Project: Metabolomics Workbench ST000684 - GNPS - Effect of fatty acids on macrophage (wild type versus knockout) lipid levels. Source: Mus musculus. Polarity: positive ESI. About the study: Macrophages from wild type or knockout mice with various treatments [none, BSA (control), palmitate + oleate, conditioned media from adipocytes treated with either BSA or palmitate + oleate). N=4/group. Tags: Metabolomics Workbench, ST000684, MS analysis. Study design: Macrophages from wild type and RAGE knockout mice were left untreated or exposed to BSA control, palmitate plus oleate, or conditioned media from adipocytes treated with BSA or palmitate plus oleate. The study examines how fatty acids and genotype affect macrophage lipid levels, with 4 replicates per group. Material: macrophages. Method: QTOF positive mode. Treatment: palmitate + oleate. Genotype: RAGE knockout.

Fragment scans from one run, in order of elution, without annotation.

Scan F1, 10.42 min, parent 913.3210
m/z:
607.856,608.862,609.868,610.874,611.881,612.887,613.893,640.539,896.779,913.322
rel_int:
60,505,577,512,385,249,105,30,32,1000

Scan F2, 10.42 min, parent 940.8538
m/z:
59.063,295.246,313.252,321.262,329.329,339.280,567.557,591.539,592.527,592.556,593.568,595.587,639.544,640.539,641.571,651.534,652.545,653.530,667.559,667.592,880.758,905.841,923.824,929.756,940.846
rel_int:
5,6,13,6,10,9,38,8,7,12,124,30,13,21,70,93,19,10,8,23,11,10,78,8,1000

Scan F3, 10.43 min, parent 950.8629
m/z:
313.258,339.285,577.521,603.538,629.551,651.536,677.552,933.792
rel_int:
106,129,418,626,46,1000,256,528

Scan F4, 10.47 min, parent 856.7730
m/z:
567.556,568.558,582.607,583.611
rel_int:
1000,55,53,553

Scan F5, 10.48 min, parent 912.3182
m/z:
88.112,102.129,287.239,313.274,387.311,551.501,565.555,579.517,591.525,606.865,607.853,608.854,609.867,610.872,611.874,612.878,613.516,625.531,639.530,639.593,829.732,830.733,877.824,895.774,895.815,895.840,912.314
rel_int:
162,42,65,80,69,505,436,44,278,37,184,281,224,230,122,64,75,674,96,821,74,919,715,105,80,64,1000

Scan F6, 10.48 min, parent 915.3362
m/z:
315.272,566.549,609.861,610.873,611.877,612.882,613.884,615.531,616.540,627.533,642.580,830.719,830.759,898.819,915.334
rel_int:
14,54,35,334,345,218,89,18,18,43,58,46,15,39,1000

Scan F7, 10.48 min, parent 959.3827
m/z:
88.116,127.089,153.069,153.101,551.492,551.517,552.496,552.525,554.499,577.515,577.540,578.539,579.497,579.531,611.534,612.533,612.562,614.551,638.549,825.752,829.737,899.343,942.684,942.796,959.384
rel_int:
40,95,78,165,193,261,49,66,33,802,169,591,135,68,399,139,308,35,177,61,202,168,86,763,1000

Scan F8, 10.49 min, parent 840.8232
m/z:
551.503,552.507,566.555,567.557,840.824
rel_int:
714,161,117,1000,516

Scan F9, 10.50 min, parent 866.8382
m/z:
566.556,567.558,577.519,578.525,592.570,593.573,849.817,866.839
rel_int:
93,1000,940,165,74,943,48,822

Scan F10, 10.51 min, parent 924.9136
m/z:
88.114,89.116,102.128,116.145,117.148,118.088,293.226,311.233,313.272,551.492,577.519,579.535,580.535,603.536,623.499,625.513,651.527,651.552,907.774,907.805,924.908
rel_int:
78,29,299,101,31,30,24,31,25,27,50,510,23,39,145,52,122,68,58,28,1000

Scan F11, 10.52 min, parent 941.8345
m/z:
59.062,315.265,551.520,577.511,592.560,594.583,594.604,620.599,640.587,642.584,642.601,652.549,653.551,668.620,840.833,856.746,881.695,881.780,882.750,883.762,924.822,924.852,938.867
rel_int:
59,41,45,81,141,104,93,53,107,43,75,73,344,101,61,1000,119,235,47,126,133,159,58

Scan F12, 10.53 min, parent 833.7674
m/z:
551.503,577.519,833.758
rel_int:
804,1000,761

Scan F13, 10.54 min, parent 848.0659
m/z:
184.077,549.483,551.496,551.515,566.547,568.540,575.499,575.521,577.520,603.536,761.576,761.607
rel_int:
54,625,155,335,203,41,542,245,1000,232,282,89

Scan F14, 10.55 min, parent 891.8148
m/z:
59.063,592.571,593.574,603.536
rel_int:
65,1000,171,527

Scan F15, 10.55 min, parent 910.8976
m/z:
88.113,102.128,103.132,104.071,564.535,578.514,592.563,605.531,606.542,626.519,627.531,628.520,829.717,829.748,893.821,910.886
rel_int:
139,100,24,6,7,6,8,8,7,12,9,13,8,10,7,1000

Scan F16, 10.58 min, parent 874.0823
m/z:
151.143,265.258,287.229,329.323,524.540,551.494,551.522,552.510,575.505,577.518,584.600,590.559,591.547,592.567,599.500,600.513,600.624,601.478,601.513,601.537,603.537,615.560,616.556,616.580,616.634,813.769,814.747,855.849,856.747,856.811,857.746,871.001
rel_int:
45,41,55,44,162,359,102,155,1000,781,69,98,49,153,72,146,87,60,461,139,736,198,116,73,50,263,46,68,83,59,314,48

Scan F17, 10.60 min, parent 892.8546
m/z:
592.570,593.573,603.536,604.541,875.833,892.854
rel_int:
85,1000,610,91,55,876

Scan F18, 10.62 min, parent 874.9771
m/z:
551.512,553.581,575.503,576.505,577.518,578.517,601.516,602.520,603.531,617.564,814.747,857.769,857.829
rel_int:
103,132,1000,52,541,44,557,40,520,51,70,146,61

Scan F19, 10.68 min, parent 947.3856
m/z:
88.113,89.072,89.118,577.525,597.596,598.600,603.529,610.871,611.884,612.888,623.599,627.539,628.540,642.927,643.939,644.945,645.962,647.618,657.579,658.571,673.630,674.627,829.727,865.754,881.756,889.770,912.863,929.894,930.880,947.389
rel_int:
233,20,25,52,64,34,22,72,87,85,21,22,87,149,175,124,23,22,19,47,52,57,28,60,29,152,40,20,124,1000

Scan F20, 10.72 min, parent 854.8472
m/z:
551.502,552.505,553.507,579.533,580.536,581.539
rel_int:
396,752,746,480,939,1000

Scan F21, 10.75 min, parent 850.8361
m/z:
551.503,577.519,578.523
rel_int:
709,1000,55

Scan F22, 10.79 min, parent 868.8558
m/z:
551.503,566.554,567.558,579.536,580.540,581.542,594.583,595.589,868.853
rel_int:
74,41,666,573,182,123,43,668,1000

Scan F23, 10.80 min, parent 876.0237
m/z:
575.534,576.539,577.518,603.535
rel_int:
42,91,1000,511

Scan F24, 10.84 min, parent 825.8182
m/z:
537.523,551.503,552.507,552.573,752.727,825.809
rel_int:
18,168,276,12,81,1000

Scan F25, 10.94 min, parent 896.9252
m/z:
88.113,551.505,566.548,567.554,577.525,579.534,594.591,595.589,597.590,607.565,608.569,623.620,815.752,894.012
rel_int:
104,116,53,581,73,197,55,1000,72,815,117,733,122,55

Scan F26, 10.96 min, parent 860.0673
m/z:
240.272,575.495,577.521,578.583,603.531,716.727,855.867
rel_int:
55,151,230,71,1000,49,141

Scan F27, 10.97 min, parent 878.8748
m/z:
577.519,578.523,579.588,589.556,593.570,603.534,604.538,605.549,861.846
rel_int:
366,268,1000,297,76,115,110,438,138

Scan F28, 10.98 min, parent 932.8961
m/z:
551.503,577.519,603.535,605.550,631.566,633.581,659.597,915.835
rel_int:
268,612,128,213,222,940,1000,86

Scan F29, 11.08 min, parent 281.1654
m/z:
149.023,150.027,151.029,206.089,207.093,281.167
rel_int:
559,858,1000,76,192,256

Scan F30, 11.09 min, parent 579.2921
m/z:
301.142,579.295
rel_int:
1000,160

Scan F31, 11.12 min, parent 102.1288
m/z:
58.067,60.047,60.083,74.098,102.128
rel_int:
127,757,277,91,1000

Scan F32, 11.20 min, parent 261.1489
m/z:
88.114,98.977,99.981,101.957,140.002,141.008,158.995,159.039,159.108,159.917,159.932,160.028,160.942,200.917,201.075,202.080,242.971,243.213
rel_int:
58,1000,247,93,183,238,58,78,78,78,156,78,157,131,263,175,289,96

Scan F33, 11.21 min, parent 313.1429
m/z:
91.056,149.023,205.084,245.225,269.038,295.197,313.141
rel_int:
850,1000,317,41,51,80,379

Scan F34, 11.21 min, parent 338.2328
m/z:
59.062,60.065,60.082,88.110,149.023,167.076,195.080,195.154,209.126,221.117,254.148,278.934,321.185,321.313
rel_int:
1000,185,265,98,177,40,60,82,45,46,74,52,56,98

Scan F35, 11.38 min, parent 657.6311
m/z:
123.118,267.118,281.006,282.010,282.021,309.049,310.051,369.352,370.367,412.333,439.355,439.371,439.391,440.370,440.404,522.897,550.291,559.475,579.230,579.526,580.333,580.377,592.379,592.415,593.391,610.389,621.070,621.564,621.592,622.424,622.450,640.415,640.448,640.470,655.540,657.628
rel_int:
34,7,12,17,5,38,39,8,8,11,11,26,11,26,7,7,14,25,8,8,5,13,107,5,10,10,18,7,40,15,38,8,13,27,11,1000

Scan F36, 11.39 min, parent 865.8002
m/z:
59.062,537.516,551.498,552.507,565.554,566.555,577.516,578.525,579.534,580.537,591.557,591.578,592.567,593.585,607.558,609.647,805.609,848.815,849.825,865.803
rel_int:
52,7,26,25,31,84,66,9,40,12,9,8,99,169,7,13,9,13,16,1000

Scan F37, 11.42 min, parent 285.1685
m/z:
59.063,88.115,100.043,142.084,155.031,164.997,181.014,183.079,183.961,183.979,201.117,224.976,224.984,225.055,226.996,229.102,229.115,241.075,243.123,268.200,285.166
rel_int:
22,51,24,58,255,56,91,26,20,33,119,22,36,58,223,83,22,23,30,32,1000

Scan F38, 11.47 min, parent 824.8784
m/z:
239.237,551.502,552.505
rel_int:
45,1000,115

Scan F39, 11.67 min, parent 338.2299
m/z:
59.062,60.066,60.083,88.113,149.023,205.083,256.257,279.163,280.101,296.156,303.300,321.325
rel_int:
1000,133,233,68,75,49,65,61,101,42,46,42

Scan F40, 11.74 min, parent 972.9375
m/z:
577.515,603.527,647.637,673.649,675.663,699.664,829.717,955.904
rel_int:
107,51,64,1000,68,663,80,248
